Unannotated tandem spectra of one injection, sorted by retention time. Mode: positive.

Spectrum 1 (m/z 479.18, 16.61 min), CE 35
149.17:3 293.06:9 303.19:4 330.98:100 332.07:3 460.53:3 461.18:5

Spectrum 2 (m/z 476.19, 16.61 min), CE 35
148.05:4 291.06:11 301.15:5 329.05:100 458.02:6

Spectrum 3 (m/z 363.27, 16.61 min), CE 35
180.43:3 219.30:1 229.06:2 247.15:36 275.27:12 303.21:100 304.36:2 345.24:2

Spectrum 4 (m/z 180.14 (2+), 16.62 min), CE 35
58.04:42 58.99:51 60.09:30 216.15:80 217.30:28 286.23:100 287.17:34 300.26:54 301.25:51 302.27:18

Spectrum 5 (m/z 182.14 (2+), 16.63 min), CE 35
59.05:58 60.01:58 61.04:28 217.23:27 219.15:55 288.25:38 289.22:100 302.40:26 303.30:46 304.19:35

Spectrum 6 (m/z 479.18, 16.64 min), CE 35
149.08:4 292.43:1 293.14:10 303.05:4 331.05:100 332.19:2 461.11:6

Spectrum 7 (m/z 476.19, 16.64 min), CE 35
148.12:4 291.09:10 301.09:5 329.06:100 457.49:2 458.17:6

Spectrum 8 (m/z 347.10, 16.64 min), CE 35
127.06:6 212.96:10 225.06:4 230.94:25 243.18:4 283.06:6 311.03:6 328.25:31 328.90:100 346.90:10

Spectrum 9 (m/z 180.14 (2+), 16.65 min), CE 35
58.02:37 59.01:50 60.07:23 201.19:12 216.21:62 217.28:18 286.22:100 287.22:32 300.35:49 301.26:38

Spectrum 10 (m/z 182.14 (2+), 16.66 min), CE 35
59.04:74 60.06:70 61.09:29 219.23:95 287.27:35 288.26:38 289.27:100 302.31:30 303.23:47 304.26:38

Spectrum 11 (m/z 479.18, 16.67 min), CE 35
149.17:3 293.04:10 303.27:4 331.02:100 332.03:3 461.01:7

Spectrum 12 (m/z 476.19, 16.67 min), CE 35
148.14:3 291.09:11 301.13:5 329.09:100 458.05:8

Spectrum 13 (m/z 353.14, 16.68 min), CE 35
141.04:2 177.08:9 205.09:53 223.09:100 248.91:6 316.42:2 317.12:3 335.12:69 343.96:1

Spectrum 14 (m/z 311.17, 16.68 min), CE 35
101.04:100 265.19:1 293.11:3 302.29:1

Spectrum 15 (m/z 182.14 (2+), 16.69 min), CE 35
59.02:65 60.01:80 61.01:33 142.01:32 218.29:35 219.18:75 288.41:61 289.27:100 303.25:66 304.20:30

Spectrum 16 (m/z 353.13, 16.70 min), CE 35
141.12:3 177.17:8 205.07:52 223.05:100 249.01:4 316.93:4 335.11:71

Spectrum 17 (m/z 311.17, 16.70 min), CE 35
101.07:100 293.13:3 302.18:1

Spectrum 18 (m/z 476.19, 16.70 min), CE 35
148.06:4 291.07:13 301.04:4 329.04:100 457.98:9 466.89:3

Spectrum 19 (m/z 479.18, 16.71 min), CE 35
149.02:4 292.99:13 303.18:4 330.21:14 331.10:100 332.20:2 349.16:1 460.36:4 461.15:13 469.53:1

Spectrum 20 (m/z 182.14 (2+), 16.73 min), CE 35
59.02:68 60.03:64 60.99:27 142.00:36 219.26:72 287.24:27 288.27:33 289.27:100 303.25:49 304.24:39

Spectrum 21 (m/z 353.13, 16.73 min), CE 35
141.08:2 177.13:8 205.11:56 223.04:100 248.98:2 317.21:2 335.14:66 343.91:2

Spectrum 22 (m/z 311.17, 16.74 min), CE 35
101.05:100 293.08:3

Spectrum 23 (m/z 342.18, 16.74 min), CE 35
117.13:12 162.99:69 180.15:13 212.19:6 281.27:6 282.30:17 323.20:5 323.86:8 324.63:100 333.22:4

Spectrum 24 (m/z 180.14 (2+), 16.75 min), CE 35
58.02:47 59.05:60 60.03:25 216.15:81 217.21:19 286.17:100 287.24:36 300.30:50 301.22:48 302.22:15

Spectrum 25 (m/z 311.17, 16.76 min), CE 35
100.19:8 101.09:100 102.09:6 292.29:1 293.27:1

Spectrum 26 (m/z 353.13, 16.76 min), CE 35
141.11:2 177.14:9 205.10:55 223.07:100 249.00:1 317.08:2 335.12:65

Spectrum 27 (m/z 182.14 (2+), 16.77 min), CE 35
58.97:49 60.06:64 61.09:22 219.22:78 275.27:23 288.18:24 289.28:100 290.28:20 303.22:59 304.20:40

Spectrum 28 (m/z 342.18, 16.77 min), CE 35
117.03:12 162.94:56 175.08:1 180.22:7 212.23:4 281.37:3 282.31:9 283.35:3 324.59:100 333.09:3

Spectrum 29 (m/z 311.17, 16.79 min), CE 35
100.45:12 101.06:100 102.14:6

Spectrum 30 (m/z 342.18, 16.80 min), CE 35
117.03:16 162.95:73 174.88:3 180.22:6 212.24:3 282.22:8 323.38:7 324.05:19 324.76:100 333.13:4

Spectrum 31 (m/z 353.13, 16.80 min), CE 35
141.09:2 159.07:1 177.19:8 205.07:53 223.07:100 249.10:1 317.13:2 335.07:66

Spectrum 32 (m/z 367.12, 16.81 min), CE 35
119.05:3 127.07:2 230.94:20 249.03:9 312.59:3 329.72:4 330.70:24 348.24:21 348.94:100 357.96:11

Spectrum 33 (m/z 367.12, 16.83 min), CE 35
118.96:3 230.94:17 248.32:2 248.95:11 312.68:3 329.57:3 330.71:22 348.11:14 348.83:100 358.27:2

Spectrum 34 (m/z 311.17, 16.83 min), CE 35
101.07:100 293.07:2

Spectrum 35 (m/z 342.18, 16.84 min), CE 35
117.13:14 162.91:77 175.00:4 180.25:6 212.24:2 281.62:2 282.32:5 323.82:21 324.72:100 333.14:4

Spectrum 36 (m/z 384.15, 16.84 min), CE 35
231.07:2 249.00:2 330.73:3 347.44:1 348.84:22 365.33:3 366.81:100 374.44:2 375.19:1

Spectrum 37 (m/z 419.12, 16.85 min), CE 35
273.11:3 283.12:1 287.07:100 401.09:2

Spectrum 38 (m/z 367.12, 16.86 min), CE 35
119.07:3 127.14:2 230.97:18 248.23:1 248.90:10 312.72:3 330.57:25 348.17:14 348.90:100 356.90:1

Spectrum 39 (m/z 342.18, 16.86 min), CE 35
116.99:12 162.48:8 163.09:50 175.01:2 180.24:5 212.22:2 282.14:6 323.31:2 324.61:100 333.17:4

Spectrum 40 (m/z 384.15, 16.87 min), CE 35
231.08:2 249.00:2 330.86:3 348.39:6 349.04:18 365.33:3 366.79:100 374.57:2

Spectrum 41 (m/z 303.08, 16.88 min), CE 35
97.09:1 141.02:100 144.97:2 163.09:5 285.29:1

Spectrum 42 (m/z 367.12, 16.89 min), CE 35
119.02:3 127.08:1 230.97:20 248.51:3 249.14:10 312.93:3 329.76:3 330.64:23 348.18:21 348.93:100

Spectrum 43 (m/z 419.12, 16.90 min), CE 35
273.20:4 287.07:100 401.33:1

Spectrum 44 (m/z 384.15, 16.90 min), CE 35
230.94:2 249.19:2 330.64:3 348.19:2 348.86:21 365.31:3 366.78:100 374.45:2 375.37:1

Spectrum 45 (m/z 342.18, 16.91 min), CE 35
117.11:12 162.88:58 180.22:4 212.22:4 281.19:3 282.25:9 283.32:3 322.77:2 324.60:100 333.00:3

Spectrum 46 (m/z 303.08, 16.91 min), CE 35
97.15:1 141.01:100 145.13:1 163.02:6 257.09:1 285.07:3

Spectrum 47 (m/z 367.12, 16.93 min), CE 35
119.07:3 230.92:19 248.48:2 249.10:9 312.92:3 329.41:2 330.65:25 348.09:12 348.85:100 358.05:2

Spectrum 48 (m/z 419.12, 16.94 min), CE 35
273.21:4 287.07:100 401.32:1

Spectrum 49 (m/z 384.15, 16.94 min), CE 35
231.05:2 249.10:3 330.89:3 348.86:21 365.34:3 366.82:100 374.13:1 374.92:2

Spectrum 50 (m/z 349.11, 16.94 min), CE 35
127.00:21 144.06:33 145.11:13 177.11:7 230.97:100 248.90:62 277.22:14 303.28:10 330.96:64 340.15:8

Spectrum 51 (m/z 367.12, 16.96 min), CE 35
119.08:3 126.99:3 230.93:24 248.35:3 249.07:10 312.83:3 329.86:4 330.67:24 348.22:24 348.92:100

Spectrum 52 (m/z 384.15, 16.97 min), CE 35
231.03:2 249.01:2 277.20:1 330.34:1 330.98:2 348.81:22 365.37:3 366.82:100 374.45:2 375.32:1

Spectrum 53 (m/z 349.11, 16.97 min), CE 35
126.93:23 144.11:32 145.13:13 230.93:100 248.89:56 277.24:5 303.26:5 330.02:10 331.00:60 340.21:6

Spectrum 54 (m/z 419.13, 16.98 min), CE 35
167.11:1 195.02:9 273.15:5 283.06:5 287.08:100 333.02:1 375.02:2 400.46:2 401.13:8

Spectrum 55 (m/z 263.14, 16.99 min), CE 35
86.19:2 87.05:32 88.15:2 132.24:7 133.05:100 134.21:7 149.12:1 199.10:6 245.11:38 246.21:4

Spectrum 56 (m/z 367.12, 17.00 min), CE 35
119.09:4 230.40:5 231.09:19 248.87:16 312.63:4 329.53:2 330.61:28 348.31:32 348.96:100 357.98:3

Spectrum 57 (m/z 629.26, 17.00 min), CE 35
245.15:3 263.12:100 507.06:2 575.26:4 585.37:2 593.28:3 595.42:6 596.25:15 610.48:4 611.21:23

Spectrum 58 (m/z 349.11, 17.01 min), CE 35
105.04:3 127.04:21 144.07:27 145.02:12 231.05:100 248.85:46 277.16:3 303.14:4 330.88:64 340.08:6

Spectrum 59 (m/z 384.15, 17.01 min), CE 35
249.05:2 277.24:1 330.92:2 347.82:2 348.43:2 349.04:19 365.45:4 366.77:100 374.19:2 374.96:2

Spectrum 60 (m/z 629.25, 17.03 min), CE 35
245.12:4 263.09:100 446.23:2 507.13:3 575.28:4 593.04:5 595.33:2 596.27:16 610.52:7 611.23:18

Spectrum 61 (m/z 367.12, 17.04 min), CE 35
119.00:3 230.90:20 248.44:3 249.15:12 312.86:3 329.98:4 330.82:17 348.17:22 348.87:100 358.05:3

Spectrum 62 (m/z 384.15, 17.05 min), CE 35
231.03:1 249.12:1 277.25:3 330.71:3 348.16:4 348.86:19 365.30:5 366.77:100 374.40:4 375.23:2

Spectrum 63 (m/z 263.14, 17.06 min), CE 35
86.32:2 87.02:30 132.27:7 133.10:100 134.18:6 149.03:1 199.15:6 244.33:2 245.17:35 246.24:5

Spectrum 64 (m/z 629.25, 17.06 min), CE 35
245.09:3 262.60:11 263.20:100 575.24:4 585.31:3 593.27:4 595.26:7 596.17:31 610.43:7 611.32:23

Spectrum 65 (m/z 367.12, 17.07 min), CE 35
118.95:2 230.93:17 248.95:11 305.38:2 312.77:3 329.71:1 330.68:16 348.12:12 348.86:100 358.15:2

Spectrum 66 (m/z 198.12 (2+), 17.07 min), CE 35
61.03:2 168.04:100 168.68:10 275.20:1 307.25:3 334.33:1 335.23:6

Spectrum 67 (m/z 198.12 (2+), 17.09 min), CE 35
61.12:3 168.10:100 275.22:1 307.16:3 334.46:2 335.24:6 336.31:1

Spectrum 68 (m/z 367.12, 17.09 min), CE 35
118.99:2 230.93:16 248.44:4 249.08:11 312.44:2 329.70:3 330.82:13 348.19:22 348.92:100 358.05:6

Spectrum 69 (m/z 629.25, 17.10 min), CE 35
263.19:100 445.98:5 447.26:4 449.06:5 506.99:5 593.33:10 595.57:17 596.22:35 610.17:10 611.18:50

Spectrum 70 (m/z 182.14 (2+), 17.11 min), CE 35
73.12:5 114.22:6 115.10:100 116.21:6 121.14:9 220.24:6 221.22:28 248.19:9 249.15:43 250.19:4

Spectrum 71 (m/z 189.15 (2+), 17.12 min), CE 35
59.06:20 59.99:25 61.04:17 159.14:16 219.22:10 288.18:25 289.25:100 290.21:14 317.29:37 318.28:14

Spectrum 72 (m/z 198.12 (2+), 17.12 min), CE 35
61.04:3 168.03:100 168.67:11 275.33:2 307.31:3 334.31:1 335.25:5 336.19:1

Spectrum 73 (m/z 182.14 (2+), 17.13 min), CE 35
73.04:6 114.21:6 115.12:100 116.23:6 121.08:8 220.20:6 221.18:25 248.25:11 249.22:41 250.34:5

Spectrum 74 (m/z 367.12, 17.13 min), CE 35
185.06:5 261.23:11 305.54:10 307.10:5 321.23:6 330.95:8 344.08:5 349.00:100 357.93:35 358.80:5

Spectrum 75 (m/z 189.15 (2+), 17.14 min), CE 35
59.03:28 60.01:36 61.03:20 287.20:26 288.23:37 289.22:100 290.32:19 316.35:12 317.28:43 318.29:16

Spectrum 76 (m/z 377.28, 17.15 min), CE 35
219.28:1 246.44:6 247.19:54 288.39:1 289.30:11 316.43:9 317.26:100 318.39:1

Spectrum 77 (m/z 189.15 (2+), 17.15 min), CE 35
58.95:18 60.05:22 61.12:17 159.23:11 219.21:12 289.26:100 290.26:20 303.34:11 317.22:38 318.27:9

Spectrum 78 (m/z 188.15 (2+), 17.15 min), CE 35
59.06:41 60.00:44 158.43:26 286.22:25 287.25:89 288.25:100 289.26:30 315.27:49 316.23:59 317.33:23

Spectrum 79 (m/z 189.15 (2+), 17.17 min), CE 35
59.02:34 60.02:35 61.10:26 159.22:16 287.26:28 288.45:42 289.23:100 290.31:24 316.28:19 317.26:47

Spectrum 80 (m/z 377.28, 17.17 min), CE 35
219.29:1 246.17:4 247.18:52 289.32:10 317.16:100 318.13:2

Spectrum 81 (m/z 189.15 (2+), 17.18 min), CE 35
59.02:19 60.00:22 61.07:15 159.13:9 219.21:11 289.23:100 290.24:20 303.26:8 317.23:41 318.34:14

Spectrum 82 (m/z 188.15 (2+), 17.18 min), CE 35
58.99:46 60.02:38 61.10:17 217.22:15 286.39:33 287.26:76 288.20:100 289.31:20 315.35:41 316.22:37

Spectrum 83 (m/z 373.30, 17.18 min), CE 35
189.47:27 190.23:2 244.22:55 286.26:11 314.26:100

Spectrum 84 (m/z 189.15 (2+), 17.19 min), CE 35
59.06:32 60.05:36 61.01:19 219.28:12 287.25:32 288.23:35 289.22:100 290.32:27 317.31:42 318.25:17

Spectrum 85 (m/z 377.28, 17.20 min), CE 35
246.36:8 247.23:48 288.42:1 289.42:9 315.69:1 317.14:100 318.16:1

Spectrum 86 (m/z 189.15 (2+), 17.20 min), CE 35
59.00:18 59.98:20 61.02:17 159.17:15 219.36:9 289.19:100 290.22:23 303.21:10 317.27:42 318.25:10

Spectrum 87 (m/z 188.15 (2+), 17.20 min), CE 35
59.06:45 60.01:42 61.08:23 158.34:23 286.23:28 287.26:89 288.20:100 289.30:19 315.40:45 316.26:43

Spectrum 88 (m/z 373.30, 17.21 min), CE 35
187.53:1 189.10:12 189.78:17 244.16:55 286.26:10 314.22:100

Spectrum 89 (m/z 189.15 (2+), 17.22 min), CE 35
59.05:30 60.00:33 61.04:21 287.19:27 288.18:34 289.27:100 290.28:16 316.27:18 317.25:39 318.25:16

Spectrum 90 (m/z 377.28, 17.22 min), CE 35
219.24:1 246.23:5 247.23:57 289.25:12 316.40:11 317.31:100 318.33:1

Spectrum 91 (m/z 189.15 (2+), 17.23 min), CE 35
59.03:21 60.02:22 61.06:17 159.24:12 219.16:13 289.22:100 290.29:21 303.23:8 317.26:44 318.26:12

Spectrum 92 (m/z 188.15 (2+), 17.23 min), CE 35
59.01:38 60.01:34 61.13:20 286.18:25 287.15:78 288.25:100 289.28:22 315.26:40 316.30:46 317.23:16

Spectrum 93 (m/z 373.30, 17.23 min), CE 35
187.82:4 189.45:16 190.23:1 244.19:56 286.25:10 314.23:100

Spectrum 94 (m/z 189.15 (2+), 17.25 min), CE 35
59.01:29 59.99:29 61.11:17 219.24:13 287.27:27 288.23:31 289.20:100 290.25:18 316.23:16 317.22:44

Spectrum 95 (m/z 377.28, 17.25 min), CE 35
219.14:1 246.15:3 247.23:55 289.34:10 317.20:100 318.35:1

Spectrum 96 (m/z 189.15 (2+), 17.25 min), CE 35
59.02:18 60.00:20 61.07:15 159.11:10 219.20:10 289.21:100 290.20:17 303.24:7 317.28:41 318.29:14

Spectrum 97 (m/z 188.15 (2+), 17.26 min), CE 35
59.00:36 59.96:39 61.10:24 286.26:27 287.23:85 288.21:100 289.33:20 315.35:38 316.22:46 317.28:22

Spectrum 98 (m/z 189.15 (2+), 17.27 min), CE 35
59.03:26 60.08:24 61.04:19 219.22:15 287.25:25 288.22:26 289.26:100 290.29:17 317.26:33 318.26:14

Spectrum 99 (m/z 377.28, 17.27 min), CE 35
219.23:1 247.15:56 289.23:12 317.21:100 318.25:1

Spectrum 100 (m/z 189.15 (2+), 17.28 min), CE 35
59.02:20 59.97:22 61.01:17 159.18:12 219.17:10 289.18:100 290.16:24 303.25:8 317.27:43 318.34:11

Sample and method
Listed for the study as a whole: Physcomitrium patens, blank sample
Acquired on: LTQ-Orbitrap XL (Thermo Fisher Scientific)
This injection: treatment: 15N treatment; strain: Gransden; tissue: gametophore; organism: Physcomitrium patens
Project: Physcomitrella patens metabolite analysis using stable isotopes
